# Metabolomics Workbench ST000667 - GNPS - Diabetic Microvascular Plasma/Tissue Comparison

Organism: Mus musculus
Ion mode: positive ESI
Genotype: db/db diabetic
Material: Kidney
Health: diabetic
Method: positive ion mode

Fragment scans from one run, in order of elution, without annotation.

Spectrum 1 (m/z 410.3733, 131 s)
MZ,norm. int. %
59.0634,51
149.0246,23
167.0350,4
261.1479,3
279.1540,3
375.3325,3
393.2278,7
393.3401,5
410.3739,100

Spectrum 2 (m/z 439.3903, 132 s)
MZ,norm. int. %
59.0630,22
133.0850,3
177.1198,2
178.1195,3
195.1376,3
214.9548,5
239.1501,7
240.1516,9
250.1832,3
256.9697,4
258.9453,4
267.2925,7
277.2153,5
284.3036,3
285.3036,6
319.1861,4
319.2018,9
335.1914,3
376.3213,6
377.1879,3
379.1612,7
379.2167,5
404.2622,3
421.2937,6
421.3643,3
422.2963,8
422.3561,21
439.3862,100

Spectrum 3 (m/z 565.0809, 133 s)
MZ,norm. int. %
195.0373,28
310.9933,4
329.0103,13
353.0470,5
371.0540,100
565.0804,15

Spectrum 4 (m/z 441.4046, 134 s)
MZ,norm. int. %
59.0635,70
173.1278,3
195.0304,5
279.2168,10
280.2171,8
298.2337,3
316.2501,4
321.2129,12
339.2028,4
355.8664,4
361.2181,7
376.2579,5
381.1920,4
381.2232,14
383.3055,8
399.2777,6
406.3363,9
423.3860,4
424.2998,5
424.3531,10
424.3681,4
441.4030,100

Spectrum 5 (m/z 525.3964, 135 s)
MZ,norm. int. %
125.0005,4
184.0736,100
185.0771,27
507.3643,7

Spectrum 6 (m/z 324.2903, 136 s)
MZ,norm. int. %
57.0849,5
71.0895,11
113.0623,11
121.1028,4
133.0988,8
161.1318,9
195.0985,9
271.2433,28
289.2496,9
306.2885,48
307.2550,36
324.2943,100

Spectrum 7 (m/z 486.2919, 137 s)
MZ,norm. int. %
195.0433,6
295.1971,19
310.1737,5
313.2047,9
425.2718,8
428.3683,11
443.2546,64
451.3755,6
486.2935,100

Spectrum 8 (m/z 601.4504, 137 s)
MZ,norm. int. %
137.0683,5
184.0794,7
345.2086,100
363.2219,5
407.3269,16
481.1874,4
542.3584,5
558.3129,5

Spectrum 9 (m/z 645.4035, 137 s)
MZ,norm. int. %
184.0718,55
235.0252,13
295.0466,18
295.1966,97
313.2064,31
341.3061,13
389.1613,11
391.2828,10
437.3193,18
451.3007,11
451.3331,48
451.3727,11
461.3293,15
462.3274,27
473.2578,23
546.3525,20
547.3624,20
585.2276,50
585.3535,62
585.3750,100
585.3932,62
585.4342,13
586.3258,13
586.3514,35
603.1689,28
603.3964,32
610.4705,13
628.4069,30

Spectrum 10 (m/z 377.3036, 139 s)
MZ,norm. int. %
256.9665,24
274.9758,15
295.1944,22
295.2102,4
306.7044,5
313.1995,14
316.9867,6
317.1873,12
331.2184,6
377.3022,100

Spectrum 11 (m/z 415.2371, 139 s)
MZ,norm. int. %
295.1953,100
313.2039,47
331.2209,6
355.2178,22
373.2189,9

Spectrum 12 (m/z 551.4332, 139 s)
MZ,norm. int. %
104.1072,9
184.0743,19
185.0763,5
295.1945,100
313.2050,52
341.3097,16
408.1454,10
487.2757,27
491.2247,10
506.3617,11
507.3642,11
521.2673,12
522.2883,15
551.4323,85

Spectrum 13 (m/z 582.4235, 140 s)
MZ,norm. int. %
184.0737,14
506.3609,8
524.3704,100
582.4226,10

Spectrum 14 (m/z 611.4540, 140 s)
MZ,norm. int. %
184.0763,7
295.1936,82
313.2073,49
355.2203,17
524.3703,16
546.3397,5
551.4349,100
569.4362,4
611.4618,12

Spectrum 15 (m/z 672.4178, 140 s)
MZ,norm. int. %
104.1095,1
184.0742,8
295.1940,9
296.1964,7
313.2089,9
314.2066,5
331.2202,1
356.2063,1
465.2407,6
489.3502,7
489.3704,9
543.3452,3
543.8529,15
544.3523,4
551.4374,9
552.4357,21
569.4479,2
570.4524,5
612.4562,3
612.4768,6
613.3354,7
613.3629,11
672.4224,100

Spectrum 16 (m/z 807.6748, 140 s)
MZ,norm. int. %
184.0690,45
295.1890,99
313.2114,50
448.2748,5
524.3690,16
546.3561,74
547.3613,17
551.2411,17
551.3654,11
551.4061,22
551.4399,93
551.4747,22
569.4446,17
746.4628,6
747.4194,6
807.6805,100

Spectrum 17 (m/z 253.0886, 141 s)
MZ,norm. int. %
59.0633,42
116.9685,71
134.9789,7
195.0370,100

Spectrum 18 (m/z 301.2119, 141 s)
MZ,norm. int. %
132.9440,4
137.1334,3
180.9768,24
188.9984,2
240.9811,4
255.1199,2
283.2735,1
301.2121,100

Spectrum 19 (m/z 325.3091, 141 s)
MZ,norm. int. %
55.0567,11
59.0614,9
69.0713,21
81.0691,3
95.0887,9
121.1035,14
135.1228,11
139.1105,4
155.1483,4
180.1753,12
180.1890,12
191.1806,4
208.1660,58
241.8934,5
307.2655,47
307.2849,32
307.3158,11
308.2684,22
325.3139,100

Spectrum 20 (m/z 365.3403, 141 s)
MZ,norm. int. %
57.0719,16
59.0663,24
109.0983,38
195.0383,47
305.2374,9
305.2940,27
348.3032,29
348.3242,15
348.3356,29
365.3372,100

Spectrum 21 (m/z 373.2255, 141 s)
MZ,norm. int. %
95.0880,5
97.1024,10
164.1514,13
246.2291,8
263.2401,21
264.2433,10
271.9438,30
294.2812,4
295.1930,100
313.2037,14
315.1605,18
338.2730,31
338.2994,14
356.2938,44
373.2261,30

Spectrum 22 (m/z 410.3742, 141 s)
MZ,norm. int. %
59.0626,53
113.1301,5
121.0250,5
149.0227,100
151.1488,6
167.0340,16
279.1566,11
282.1624,37
393.2246,50
393.3353,22
410.3745,73

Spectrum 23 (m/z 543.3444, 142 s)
MZ,norm. int. %
104.1072,10
162.9438,1
163.0156,1
184.0755,1
192.9640,1
236.9792,1
240.0975,1
304.9564,1
316.9486,1
323.2249,1
341.3037,5
343.6536,1
447.2183,2
447.2817,2
459.2227,6
461.2371,1
477.2211,3
503.2445,2
504.8000,2
506.2935,5
506.3630,18
513.8104,6
524.3550,1
539.1658,1
541.6244,1
543.3441,100

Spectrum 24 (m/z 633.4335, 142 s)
MZ,norm. int. %
104.1128,22
160.0193,27
184.0752,25
195.0379,68
573.4048,77
573.4514,26
591.4210,98
616.3455,100

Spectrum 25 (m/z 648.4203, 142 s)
MZ,norm. int. %
184.0703,3
195.0383,2
405.2895,6
454.3866,5
454.4039,3
465.3542,2
489.3692,6
529.2831,16
529.3033,8
551.3273,4
588.3549,8
589.3511,30
648.4233,100

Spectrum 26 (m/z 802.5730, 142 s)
MZ,norm. int. %
487.2769,12
546.3512,100
802.5820,23

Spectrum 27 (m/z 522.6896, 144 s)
MZ,norm. int. %
104.1050,9
159.0646,32
161.1334,9
184.0728,100
341.2986,37
477.2428,32
500.8021,57
504.3544,41
505.4270,57

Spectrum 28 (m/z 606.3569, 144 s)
MZ,norm. int. %
104.1064,15
206.9836,3
217.0206,3
240.1000,3
266.0691,2
281.0261,2
341.3095,3
487.2845,3
490.3205,8
506.3468,2
506.3881,2
508.3215,13
546.3325,15
546.3582,13
547.2709,2
552.5149,1
554.3265,10
606.3619,100

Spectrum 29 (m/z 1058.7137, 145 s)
MZ,norm. int. %
524.3734,14
546.3526,8
1047.7352,54
1058.7207,100

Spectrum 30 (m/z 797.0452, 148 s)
MZ,norm. int. %
184.0721,11
487.2781,22
506.3575,7
524.3705,79
546.3513,100
797.0367,21

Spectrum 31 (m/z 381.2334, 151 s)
MZ,norm. int. %
321.2107,100
339.2210,28
381.2348,11

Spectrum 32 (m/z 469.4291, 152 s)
MZ,norm. int. %
59.0615,50
71.0524,4
114.0623,4
123.1211,5
133.0865,8
135.1191,4
195.0368,20
195.1231,5
197.0741,6
217.0206,7
283.1656,6
283.1805,33
284.1813,8
321.2130,9
327.2300,10
393.3810,5
403.2264,7
409.2297,17
416.3564,25
427.2237,7
428.3430,7
434.3482,16
434.3765,17
451.2998,10
451.3895,5
452.3444,5
452.3784,65
469.4337,100

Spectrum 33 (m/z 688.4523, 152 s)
MZ,norm. int. %
171.1010,2
184.0730,19
227.1270,7
341.3023,1
397.2245,10
415.2315,9
415.2587,1
483.3721,11
526.2824,3
590.4310,2
626.2354,2
626.4456,1
627.2380,2
628.3793,1
629.3384,2
641.3247,2
653.4605,24
668.2791,2
671.4675,3
671.4974,2
688.4534,100

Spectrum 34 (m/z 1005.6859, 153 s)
MZ,norm. int. %
504.3068,5
506.3636,4
524.3704,100
1005.6847,41

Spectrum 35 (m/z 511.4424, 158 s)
MZ,norm. int. %
59.0623,23
184.0744,10
195.0355,9
213.0045,7
217.0179,6
316.3177,4
317.3260,10
353.2700,5
371.0565,5
371.2269,8
377.2005,23
390.9720,33
391.2035,7
391.2234,9
395.2054,9
408.9787,8
409.2227,5
450.2668,6
450.9803,9
451.0038,8
451.2323,94
451.3089,5
469.2504,6
493.3406,10
493.4123,12
494.3705,7
511.4453,100

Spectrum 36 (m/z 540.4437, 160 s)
MZ,norm. int. %
59.0636,2
89.0606,5
133.0865,11
177.1127,6
184.0723,11
185.0750,4
186.0788,4
195.0347,4
224.0625,3
239.1456,2
253.2136,3
327.2026,32
400.9779,3
480.2078,7
480.2419,3
482.3256,4
487.4172,2
498.2133,3
505.3163,6
505.3835,2
505.4225,4
522.3094,3
522.3816,3
523.1118,3
523.3582,4
523.3964,2
523.4261,15
540.4448,100

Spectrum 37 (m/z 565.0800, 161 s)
MZ,norm. int. %
195.0357,26
310.9987,5
329.0063,15
371.0545,100
565.0823,7

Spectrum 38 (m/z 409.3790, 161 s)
MZ,norm. int. %
59.0627,47
69.0701,8
133.0862,11
133.1045,11
139.0715,8
149.0249,27
150.0249,4
195.1262,43
217.0224,14
252.0517,15
373.3147,18
391.3320,57
391.3655,13
392.2496,6
392.3311,6
392.3457,47
409.3751,100

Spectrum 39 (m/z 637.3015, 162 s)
MZ,norm. int. %
337.0245,5
393.0875,5
469.1231,6
525.1777,17
581.2419,64
637.3038,100

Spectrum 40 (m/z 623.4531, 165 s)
MZ,norm. int. %
89.0627,4
133.0882,3
177.1116,3
184.0725,3
195.0358,6
221.1402,2
232.9883,3
250.9885,2
293.0045,2
309.1979,2
313.3115,2
329.0139,2
342.3040,4
371.0573,12
481.2207,2
481.3477,6
482.3570,40
489.2126,3
503.2375,6
521.2443,6
563.2314,14
614.9393,13
623.4517,100

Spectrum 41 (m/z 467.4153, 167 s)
MZ,norm. int. %
195.0401,5
295.3095,10
341.1878,9
347.2220,100
365.2329,13
407.2538,10
409.2659,7
425.2514,5
467.4213,20

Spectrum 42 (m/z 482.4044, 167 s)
MZ,norm. int. %
62.0628,5
89.0588,18
133.0836,27
151.0949,6
177.1129,23
183.1354,6
201.0394,13
207.0443,9
225.0602,7
227.1962,9
283.0535,10
283.1732,96
321.2810,11
341.3054,100
357.0857,6
421.2727,12
464.3103,32
464.3434,13
465.3715,29
465.3925,23
482.4011,96

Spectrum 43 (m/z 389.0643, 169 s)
MZ,norm. int. %
116.9681,31
134.9797,4
195.0355,100
371.0554,20
389.0619,8

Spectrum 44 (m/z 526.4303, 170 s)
MZ,norm. int. %
105.1152,2
116.9684,2
133.0857,13
175.1466,2
177.1119,7
184.0720,3
189.1652,2
195.0405,9
327.1978,40
341.3008,7
365.1801,3
406.2345,12
423.9662,3
455.3802,6
473.4055,21
491.3723,4
491.4047,10
508.3698,4
509.3790,4
509.4079,13
509.4175,3
509.4602,6
526.4272,100

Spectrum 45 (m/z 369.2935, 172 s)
MZ,norm. int. %
59.0607,14
109.1064,8
128.9519,8
265.0290,12
309.2017,71
351.3196,100
352.2101,55

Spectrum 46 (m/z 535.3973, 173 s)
MZ,norm. int. %
59.0626,6
71.0900,3
89.0612,5
131.0745,8
133.0855,10
133.0946,5
177.1139,16
195.0389,11
221.1384,8
290.9795,4
307.1090,7
406.2528,3
414.7626,8
414.9542,31
517.2984,4
517.3665,3
526.8876,53
526.9283,9
535.3925,100

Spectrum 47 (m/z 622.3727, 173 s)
MZ,norm. int. %
184.0717,100
481.3550,82
501.1808,8
562.3318,18

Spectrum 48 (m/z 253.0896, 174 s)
MZ,norm. int. %
59.0630,41
116.9682,69
134.9783,6
195.0359,100
253.0898,14

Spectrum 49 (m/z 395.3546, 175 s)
MZ,norm. int. %
59.0660,13
119.0873,16
140.9910,11
195.0381,4
195.1258,21
201.0441,100
216.9482,22
219.0602,13
233.9811,18
244.9697,8
274.9352,33
321.2070,77
334.9922,5
335.2234,11
336.1167,16
337.3145,22
339.2392,44
360.2636,22
377.3443,46
378.2070,23
395.3569,80

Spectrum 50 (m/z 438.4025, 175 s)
MZ,norm. int. %
59.0626,11
89.0601,13
133.0874,19
149.0240,5
177.1114,5
239.1474,77
256.9543,7
403.2585,6
421.3119,5
421.3328,8
421.3638,100

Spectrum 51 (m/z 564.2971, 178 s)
MZ,norm. int. %
161.9628,5
173.0825,7
184.0709,5
392.2892,5
443.2180,53
461.2320,36
479.2371,9
504.2724,100
522.2753,9
529.3875,5
547.3334,4
564.2933,57
